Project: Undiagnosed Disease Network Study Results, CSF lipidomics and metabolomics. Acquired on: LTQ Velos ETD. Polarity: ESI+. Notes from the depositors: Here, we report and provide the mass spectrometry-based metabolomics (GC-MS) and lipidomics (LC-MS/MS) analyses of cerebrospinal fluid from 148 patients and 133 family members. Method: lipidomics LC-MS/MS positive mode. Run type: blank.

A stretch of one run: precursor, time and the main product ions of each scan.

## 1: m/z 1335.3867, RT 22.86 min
moderate (10 to 40%): 478.131	863.098	1024.707	1084.963	1099.067	1158.929	1173.043	1228.214	1270.822. major (over 40%): 1246.938.

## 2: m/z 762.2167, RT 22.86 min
major (over 40%): 149.045	221.084	223.081	281.051	282.051	283.048	301.058	343.015	357.066	417.034.

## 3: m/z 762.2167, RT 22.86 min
moderate (10 to 40%): 284.044	432.110	433.089. major (over 40%): 281.047	282.058	283.054	431.148	505.113	506.095	507.099.

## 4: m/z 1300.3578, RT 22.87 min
major (over 40%): 211.853	344.061	385.887	516.824	575.783	669.597	902.078	980.648	1069.660	1297.112.

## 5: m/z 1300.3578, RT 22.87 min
moderate (10 to 40%): 359.065	1264.585. major (over 40%): 1265.340.

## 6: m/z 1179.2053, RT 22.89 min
moderate (10 to 40%): 967.880	1039.942	1041.039	1072.048	1146.155	1161.229. major (over 40%): 1041.972	1130.123	1144.136	1162.110.

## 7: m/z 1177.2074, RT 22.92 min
minor (up to 10%): 1040.396	1159.731. moderate (10 to 40%): 967.009	1041.123	1055.080	1071.227	1143.127	1145.106. major (over 40%): 1129.019	1161.183.

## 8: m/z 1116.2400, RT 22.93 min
minor (up to 10%): 1065.795. moderate (10 to 40%): 1008.913	1028.000	1083.315	1098.631. major (over 40%): 979.019	993.075	1067.228	1081.250	1099.264.

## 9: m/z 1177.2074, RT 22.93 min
minor (up to 10%): 966.034	1141.101. moderate (10 to 40%): 1040.061	1053.987	1070.037	1142.151	1143.548	1144.182. major (over 40%): 1128.120	1160.089.

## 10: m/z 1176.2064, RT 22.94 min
minor (up to 10%): 951.081. moderate (10 to 40%): 965.071	1039.079	1053.202	1069.014	1140.383	1141.223	1143.191. major (over 40%): 1127.175	1159.035.

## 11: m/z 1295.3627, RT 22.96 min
minor (up to 10%): 281.104	372.281	430.956	505.293	1259.843. moderate (10 to 40%): 355.099	356.107	429.184	503.143. major (over 40%): 1261.128.

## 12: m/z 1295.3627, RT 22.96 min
minor (up to 10%): 267.150	340.989	356.229	1022.355. moderate (10 to 40%): 355.095	429.167	430.169	503.176. major (over 40%): 1258.919	1260.122.

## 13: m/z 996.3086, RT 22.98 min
minor (up to 10%): 225.043. moderate (10 to 40%): 149.045	223.063	266.999	281.051	285.010	299.062	359.028. major (over 40%): 341.018	355.070.

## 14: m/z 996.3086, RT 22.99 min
moderate (10 to 40%): 266.977	281.048	324.965	503.053	519.191. major (over 40%): 341.015	355.068	371.081	429.084	445.102.

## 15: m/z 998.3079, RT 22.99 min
moderate (10 to 40%): 149.045	266.999	285.010	299.062	359.028. major (over 40%): 281.051	341.017	355.070	356.070	357.067.

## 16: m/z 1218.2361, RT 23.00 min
moderate (10 to 40%): 871.666	989.515	1129.773. major (over 40%): 664.444	737.259	969.349	1175.545	1184.316	1201.440	1203.112.

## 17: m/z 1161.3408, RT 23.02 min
moderate (10 to 40%): 355.139	430.023	431.124	447.305	505.165	578.194	1112.708	1127.480. major (over 40%): 429.109	1113.325.

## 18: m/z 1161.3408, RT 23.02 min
moderate (10 to 40%): 355.208	356.112	429.110	430.097	503.135	504.179	1110.494	1125.657	1126.350. major (over 40%): 1112.102.

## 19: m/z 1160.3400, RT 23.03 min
moderate (10 to 40%): 325.006	341.084	650.994	1124.716	1125.537. major (over 40%): 355.073	429.154	503.110	1110.596	1111.440.

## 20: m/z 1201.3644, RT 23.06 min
moderate (10 to 40%): 1001.785	1150.560. major (over 40%): 817.079	1039.036	1085.304	1113.080	1114.247	1143.838	1165.306	1190.624.

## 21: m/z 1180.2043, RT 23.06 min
moderate (10 to 40%): 1057.128	1131.128. major (over 40%): 1043.051	1073.022	1091.015	1122.193	1130.439	1145.097	1146.689	1163.157.

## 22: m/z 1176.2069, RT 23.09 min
moderate (10 to 40%): 429.200	669.052	999.776	1012.109	1038.863	1127.151. major (over 40%): 1013.908	1053.048	1068.893	1087.905.

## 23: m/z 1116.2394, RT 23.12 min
minor (up to 10%): 905.069. moderate (10 to 40%): 979.146	993.137	1009.107	1028.034	1083.202	1098.533. major (over 40%): 1067.032	1081.057	1099.146.

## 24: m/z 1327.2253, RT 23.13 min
moderate (10 to 40%): 1101.083	1115.096	1203.143	1205.128	1221.099. major (over 40%): 1189.063	1276.579	1277.195	1292.453	1293.119.

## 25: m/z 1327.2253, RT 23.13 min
minor (up to 10%): 1292.584. moderate (10 to 40%): 1099.906	1114.016	1187.246	1202.057	1203.888	1220.002. major (over 40%): 1187.980	1276.033	1291.934.

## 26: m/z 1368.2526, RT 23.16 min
moderate (10 to 40%): 360.133	1207.201. major (over 40%): 508.504	925.160	1103.423	1226.200	1282.202	1283.881	1337.032	1351.049.

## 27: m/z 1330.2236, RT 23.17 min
moderate (10 to 40%): 1117.202	1190.556	1191.198	1205.219	1207.362	1223.127	1278.470	1294.254. major (over 40%): 1279.239	1295.204.

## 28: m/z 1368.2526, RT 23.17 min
major (over 40%): 1145.855	1175.862	1206.890	1219.347	1276.983	1279.858	1282.735	1283.633	1311.306	1332.626.

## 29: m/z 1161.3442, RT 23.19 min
moderate (10 to 40%): 283.008	771.178	1071.338	1127.121	1143.990. major (over 40%): 355.837	429.352	1112.346	1113.268	1144.781.

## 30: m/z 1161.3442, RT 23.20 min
moderate (10 to 40%): 355.124	429.110	997.996	999.018	1101.061	1111.160	1158.391. major (over 40%): 356.170	1072.919	1112.103.

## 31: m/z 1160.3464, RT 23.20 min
moderate (10 to 40%): 803.885	937.677	1073.180	1102.286	1102.887	1109.129	1110.485	1145.890. major (over 40%): 1071.873	1111.325.

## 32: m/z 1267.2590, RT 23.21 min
minor (up to 10%): 1040.900	1071.080	1159.319. moderate (10 to 40%): 1054.750	1143.193	1144.827	1160.836. major (over 40%): 1129.066	1217.089	1233.095.

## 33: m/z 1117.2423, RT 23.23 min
moderate (10 to 40%): 907.089	921.029	981.163	993.069	995.079	1010.106	1069.172	1083.216	1101.071. major (over 40%): 1011.068.

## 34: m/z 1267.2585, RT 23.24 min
moderate (10 to 40%): 1040.121	1054.279	1127.505	1142.338	1144.167	1215.434. major (over 40%): 1128.303	1159.967	1216.233	1232.224.

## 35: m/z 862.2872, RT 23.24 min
minor (up to 10%): 206.997	354.992	385.127	445.030	459.086	533.150	607.212. moderate (10 to 40%): 311.050	370.999. major (over 40%): 237.023.

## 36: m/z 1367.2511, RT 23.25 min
major (over 40%): 1191.107	1205.147	1246.870	1251.407	1279.272	1309.380	1322.618	1330.936	1332.482	1348.908.

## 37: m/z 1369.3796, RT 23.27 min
moderate (10 to 40%): 355.066	429.107	430.128	431.200	503.158	504.204	505.127	1334.292. major (over 40%): 1335.592	1336.427.

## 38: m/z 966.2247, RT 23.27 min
moderate (10 to 40%): 147.066	225.043	281.051	400.984	460.952. major (over 40%): 149.045	221.084	534.970	594.937	668.956.

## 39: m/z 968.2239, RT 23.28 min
moderate (10 to 40%): 225.042	536.968	595.938	668.954	669.957. major (over 40%): 147.065	149.045	221.084	596.935	670.954.

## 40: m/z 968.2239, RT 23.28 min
minor (up to 10%): 759.096	773.165	846.260	933.764	950.044. moderate (10 to 40%): 847.157. major (over 40%): 935.089	951.143.

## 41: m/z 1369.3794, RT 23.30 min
moderate (10 to 40%): 341.087	342.104	355.103	429.072	430.164	431.103	503.177	1333.701. major (over 40%): 1334.651	1335.321.

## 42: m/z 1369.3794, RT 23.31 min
minor (up to 10%): 341.052	504.127. moderate (10 to 40%): 355.073	371.117	429.170	430.218	503.148	1332.892	1333.517. major (over 40%): 1334.307.

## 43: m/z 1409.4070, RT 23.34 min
moderate (10 to 40%): 1040.004	1345.685. major (over 40%): 652.935	741.100	851.154	962.969	1259.177	1274.690	1359.446	1387.849.

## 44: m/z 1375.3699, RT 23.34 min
major (over 40%): 1339.571	1340.323.

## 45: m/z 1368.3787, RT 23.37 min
minor (up to 10%): 281.157	577.161	1317.132. moderate (10 to 40%): 341.020	503.022	1331.526	1332.532. major (over 40%): 355.059	429.135	1333.248.

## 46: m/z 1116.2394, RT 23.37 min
moderate (10 to 40%): 906.091	979.636	1010.388	1067.347	1082.019	1082.998	1084.040	1100.294. major (over 40%): 980.257	1068.281.

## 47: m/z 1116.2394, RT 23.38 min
moderate (10 to 40%): 890.989	905.085	993.202	1028.127	1080.510	1081.301	1099.013. major (over 40%): 979.143	1067.148	1083.075.

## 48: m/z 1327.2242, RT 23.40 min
moderate (10 to 40%): 1101.021	1188.411	1189.217	1203.081	1204.200	1220.634	1221.259. major (over 40%): 1205.112	1277.042	1293.114.

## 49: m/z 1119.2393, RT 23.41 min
moderate (10 to 40%): 908.130	981.259	996.208	1069.247	1100.810	1102.038. major (over 40%): 982.176	1070.245	1084.268	1086.237.

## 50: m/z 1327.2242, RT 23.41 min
moderate (10 to 40%): 1099.916	1114.151	1202.246	1275.200	1291.317. major (over 40%): 1188.148	1204.019	1220.098	1276.190	1292.230.

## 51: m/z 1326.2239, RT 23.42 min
moderate (10 to 40%): 1098.997	1113.041	1201.098	1218.286	1274.534. major (over 40%): 1186.896	1202.863	1218.998	1275.160	1291.011.

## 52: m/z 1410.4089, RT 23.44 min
moderate (10 to 40%): 966.183	967.389	1060.496	1259.082	1279.406	1308.049	1322.471	1324.713. major (over 40%): 1324.076	1327.350.

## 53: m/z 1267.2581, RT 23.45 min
minor (up to 10%): 1029.845	1041.109	1161.246. moderate (10 to 40%): 1055.155	1143.043	1217.612	1232.269. major (over 40%): 1129.000	1216.983	1233.124.

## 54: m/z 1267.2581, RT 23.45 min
minor (up to 10%): 1040.071	1054.126	1070.137	1144.105	1160.103. moderate (10 to 40%): 1127.924	1142.086	1231.297. major (over 40%): 1216.053	1232.200.

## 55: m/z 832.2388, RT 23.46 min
moderate (10 to 40%): 149.045	266.999	285.009	299.062	341.018	359.028	415.037. major (over 40%): 221.084	281.051	355.070.

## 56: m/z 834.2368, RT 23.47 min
moderate (10 to 40%): 282.051	283.048	299.061	341.017. major (over 40%): 149.045	221.084	281.051	355.070	356.070	357.067.

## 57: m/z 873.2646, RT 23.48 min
moderate (10 to 40%): 651.343	812.609	856.713	866.528. major (over 40%): 483.326	699.405	837.631	838.724	839.518	861.709.

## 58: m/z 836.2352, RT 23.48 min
moderate (10 to 40%): 223.081	343.015	358.068. major (over 40%): 149.045	221.084	281.051	283.048	355.070	356.070	357.068.

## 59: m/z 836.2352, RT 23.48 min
moderate (10 to 40%): 281.070	283.073	359.072	431.126	505.126	507.147. major (over 40%): 355.099	356.122	357.078	358.084.

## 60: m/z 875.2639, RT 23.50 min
moderate (10 to 40%): 857.881. major (over 40%): 503.030	735.569	741.242	799.157	842.623	858.666	863.325.

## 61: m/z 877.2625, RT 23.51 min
major (over 40%): 431.095	475.051	595.283	649.303	744.489	788.909	841.638	849.803	860.013	874.733.

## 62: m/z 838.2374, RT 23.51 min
moderate (10 to 40%): 283.039	355.075	360.033	433.061	507.100	821.287. major (over 40%): 356.093	357.106	358.051	359.037.

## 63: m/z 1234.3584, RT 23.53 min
minor (up to 10%): 504.106. moderate (10 to 40%): 281.084	355.040	356.143	429.056	430.145	503.086	1185.174	1200.228. major (over 40%): 1186.266.

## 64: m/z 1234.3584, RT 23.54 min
minor (up to 10%): 371.130. moderate (10 to 40%): 281.080	341.095	503.171	1183.828. major (over 40%): 355.084	429.058	1184.752	1185.371	1199.240.

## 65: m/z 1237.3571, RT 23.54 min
moderate (10 to 40%): 357.058	429.139	430.160	431.054	504.026	505.072	1186.820	1202.267. major (over 40%): 1187.711	1188.376.

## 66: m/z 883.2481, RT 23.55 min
moderate (10 to 40%): 331.212	417.085	696.605	757.635	798.540	837.208	846.011	851.558	865.770. major (over 40%): 864.724.

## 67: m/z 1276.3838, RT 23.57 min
minor (up to 10%): 980.944	1026.940	1112.646	1115.125	1259.727. moderate (10 to 40%): 282.255	1040.880	1188.331	1241.196. major (over 40%): 1189.125.

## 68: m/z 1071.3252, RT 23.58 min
moderate (10 to 40%): 266.973	431.067. major (over 40%): 355.195	357.128	359.129	371.073	429.197	445.118	447.171	519.175.

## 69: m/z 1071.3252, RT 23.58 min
moderate (10 to 40%): 342.006. major (over 40%): 341.126	355.068	356.039	371.051	372.012	429.126	430.218	445.052	446.151.

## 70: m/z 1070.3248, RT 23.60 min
moderate (10 to 40%): 267.011	281.039	325.113	503.200	519.152. major (over 40%): 341.013	355.069	371.040	429.155	445.096.

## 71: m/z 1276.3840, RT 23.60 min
minor (up to 10%): 1216.307. moderate (10 to 40%): 429.074	952.494	1099.602	1100.273	1133.398	1187.534	1226.720. major (over 40%): 1114.245	1188.236.

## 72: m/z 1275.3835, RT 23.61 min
moderate (10 to 40%): 743.114	964.901	1099.021	1151.122	1225.017	1239.401	1240.068	1257.177. major (over 40%): 1113.372	1187.126.

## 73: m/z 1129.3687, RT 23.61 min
moderate (10 to 40%): 340.974	577.854	728.867	1029.581	1042.067	1111.853	1112.925. major (over 40%): 355.106	429.073	1038.753.

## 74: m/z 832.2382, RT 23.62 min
moderate (10 to 40%): 149.045	266.999	285.009	299.062	341.018	359.028	415.037. major (over 40%): 221.084	281.051	355.070.

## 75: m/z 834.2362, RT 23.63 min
moderate (10 to 40%): 282.051	283.049	299.061	341.017	356.070. major (over 40%): 149.044	221.084	281.051	355.070	357.067.

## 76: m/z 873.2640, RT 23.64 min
moderate (10 to 40%): 426.086	426.985	672.760	741.333. major (over 40%): 813.577	827.624	832.687	835.406	836.674	860.706.

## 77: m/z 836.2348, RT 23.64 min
moderate (10 to 40%): 149.045	223.081	282.051	358.067. major (over 40%): 221.084	281.051	283.049	355.070	356.071	357.067.

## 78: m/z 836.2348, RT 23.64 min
moderate (10 to 40%): 281.081	282.097	283.007	358.124	359.059	507.114	819.068. major (over 40%): 355.043	356.077	357.035.

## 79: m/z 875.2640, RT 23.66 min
moderate (10 to 40%): 722.176	839.380	840.244	840.863	842.802	857.821	867.941. major (over 40%): 856.875	858.722	860.792.

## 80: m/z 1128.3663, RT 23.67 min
moderate (10 to 40%): 281.099	341.084	355.026	429.887	743.082	966.999	1038.030	1078.013	1111.891. major (over 40%): 1040.952.

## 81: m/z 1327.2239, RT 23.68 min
moderate (10 to 40%): 1115.221	1203.003	1204.746	1221.266	1243.262	1278.750	1292.065. major (over 40%): 1189.135	1276.845	1293.013.

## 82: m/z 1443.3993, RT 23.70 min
minor (up to 10%): 340.991	356.153	430.044	431.139	503.146	505.186. moderate (10 to 40%): 355.048	429.013	1408.003. major (over 40%): 1409.164.

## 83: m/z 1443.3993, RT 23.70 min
minor (up to 10%): 341.070	1170.272. moderate (10 to 40%): 355.050	356.120	429.069	430.133	503.128	504.186	1406.698. major (over 40%): 1408.046.

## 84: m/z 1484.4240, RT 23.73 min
moderate (10 to 40%): 449.003	523.414	1395.244. major (over 40%): 375.041	1133.346	1263.210	1369.014	1373.374	1468.458	1469.123.

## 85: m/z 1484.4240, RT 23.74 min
moderate (10 to 40%): 965.339	1449.201. major (over 40%): 951.020	1414.959	1467.388.

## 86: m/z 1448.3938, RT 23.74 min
major (over 40%): 128.916	266.095	301.796	533.099	592.583	676.417	1039.965	1259.290	1323.799	1422.974.

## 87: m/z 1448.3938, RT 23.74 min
moderate (10 to 40%): 355.130	357.091	429.191	431.062	504.206	505.153	1411.476	1412.280. major (over 40%): 1413.183.

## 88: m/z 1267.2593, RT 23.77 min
moderate (10 to 40%): 1143.439	1144.868	1160.721	1216.149	1232.615	1250.632. major (over 40%): 1129.258	1161.369	1217.155	1233.302.

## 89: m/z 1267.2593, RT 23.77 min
minor (up to 10%): 894.141	1054.010	1179.950. moderate (10 to 40%): 1040.081	1128.129	1142.036	1160.031	1233.913. major (over 40%): 1216.116	1232.078.

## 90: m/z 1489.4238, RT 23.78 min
moderate (10 to 40%): 377.159	864.837	1262.140	1367.960	1455.018. major (over 40%): 1135.309	1266.452	1456.048	1473.233	1474.258.

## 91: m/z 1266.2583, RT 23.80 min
minor (up to 10%): 1141.262	1142.286. moderate (10 to 40%): 1052.995	1127.172	1143.359	1159.200	1178.014	1178.726. major (over 40%): 1215.078	1231.160.

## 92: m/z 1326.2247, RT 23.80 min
moderate (10 to 40%): 965.236	1130.239	1238.891	1239.843	1278.359. major (over 40%): 1187.832	1204.209	1220.152	1276.262	1292.192.

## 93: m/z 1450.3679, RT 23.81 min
major (over 40%): 1449.371	1450.321.

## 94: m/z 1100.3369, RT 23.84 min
minor (up to 10%): 149.046	163.059	200.234	207.068	275.091	637.331	908.782	924.853. moderate (10 to 40%): 238.080. major (over 40%): 237.079.

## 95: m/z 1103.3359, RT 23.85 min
minor (up to 10%): 128.027	174.797	180.102	274.700	629.168	649.287	772.426. moderate (10 to 40%): 239.075. major (over 40%): 237.079	238.080.

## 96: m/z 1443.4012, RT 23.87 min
moderate (10 to 40%): 355.053	429.133	430.211	447.128	503.071	505.221	1406.900	1407.995	1408.650. major (over 40%): 1409.310.

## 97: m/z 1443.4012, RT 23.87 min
moderate (10 to 40%): 341.014	356.082	430.167	504.134	578.255	1354.972. major (over 40%): 355.156	429.072	1407.538	1408.352.

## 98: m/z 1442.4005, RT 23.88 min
minor (up to 10%): 341.013	519.179	1279.695. moderate (10 to 40%): 355.044	1353.806	1354.897. major (over 40%): 429.058	503.095	1406.363	1407.256.

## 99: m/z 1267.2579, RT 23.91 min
moderate (10 to 40%): 1069.052	1071.366	1091.848	1161.222	1178.511	1210.302	1216.311. major (over 40%): 1179.945	1217.155	1233.132.

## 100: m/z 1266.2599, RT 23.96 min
moderate (10 to 40%): 520.161	850.908	1117.759	1159.852	1214.853	1248.844	1249.949. major (over 40%): 1179.896	1216.169	1232.006.

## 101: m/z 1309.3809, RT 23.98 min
moderate (10 to 40%): 356.090	429.191	430.156	431.032	503.191	504.100	1275.347. major (over 40%): 355.030	1260.590	1261.404.

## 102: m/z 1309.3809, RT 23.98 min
minor (up to 10%): 341.027. moderate (10 to 40%): 355.095	356.093	429.043	430.050	503.070	504.115	1259.092	1274.224. major (over 40%): 1260.153.

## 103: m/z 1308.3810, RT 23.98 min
moderate (10 to 40%): 281.003	341.014	1242.979	1257.516	1273.187. major (over 40%): 354.999	429.022	503.008	1258.665	1259.336.

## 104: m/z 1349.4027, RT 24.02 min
moderate (10 to 40%): 842.821	931.595	978.756	1098.839	1145.605	1187.060	1260.895	1299.763. major (over 40%): 1286.788	1292.113.

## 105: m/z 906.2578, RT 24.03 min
moderate (10 to 40%): 207.033	266.999	299.061	359.029	429.090. major (over 40%): 149.045	221.084	281.051	341.017	355.070.

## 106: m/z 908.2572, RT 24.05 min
major (over 40%): 149.045	221.084	281.051	341.018	342.018	343.016	355.070	356.071	357.068	359.029.

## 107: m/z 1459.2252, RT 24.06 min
minor (up to 10%): 1427.175. moderate (10 to 40%): 1234.938	1249.016	1322.951	1336.122	1411.072	1442.925. major (over 40%): 1336.979	1352.831	1425.010.

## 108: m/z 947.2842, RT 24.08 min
moderate (10 to 40%): 908.632	934.772	937.802. major (over 40%): 664.702	907.899	923.784	928.716	929.829	939.796	943.927.

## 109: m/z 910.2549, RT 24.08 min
major (over 40%): 149.045	221.084	225.043	281.051	341.017	342.017	343.015	355.070	356.070	357.067.

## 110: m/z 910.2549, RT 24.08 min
moderate (10 to 40%): 343.003	355.041	356.067	358.013	429.042	433.023. major (over 40%): 357.044	430.096	431.049	432.037.

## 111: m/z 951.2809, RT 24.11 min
moderate (10 to 40%): 729.917. major (over 40%): 357.079	594.983	862.990	890.911	906.717	920.935	935.068	936.870	941.921.

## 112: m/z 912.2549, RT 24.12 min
moderate (10 to 40%): 356.095	357.078	358.095	359.068	430.097	432.081	433.070	434.101. major (over 40%): 431.100	912.268.

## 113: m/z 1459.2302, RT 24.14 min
minor (up to 10%): 1234.017	1247.216	1262.106	1426.132. moderate (10 to 40%): 1248.140	1322.089	1352.054	1409.974	1424.026. major (over 40%): 1335.943.

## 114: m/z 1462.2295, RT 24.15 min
moderate (10 to 40%): 1236.970	1251.077	1337.137	1427.005	1444.960. major (over 40%): 1324.864	1338.327	1339.061	1354.821	1412.874.

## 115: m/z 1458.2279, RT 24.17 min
minor (up to 10%): 1158.921	1408.402	1423.109. moderate (10 to 40%): 1232.892	1246.967	1320.871	1350.996	1409.018	1425.041. major (over 40%): 1334.906.

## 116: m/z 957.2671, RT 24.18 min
major (over 40%): 381.346	509.255	617.332	857.618	910.944	911.950	920.164	920.821	926.045	939.983.

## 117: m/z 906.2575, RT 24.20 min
moderate (10 to 40%): 147.066	149.045	225.043	299.062	429.088. major (over 40%): 221.084	281.051	341.017	355.070	359.028.

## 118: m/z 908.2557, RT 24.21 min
moderate (10 to 40%): 225.043	342.017. major (over 40%): 149.045	221.084	281.051	341.017	343.016	355.069	356.070	357.067.
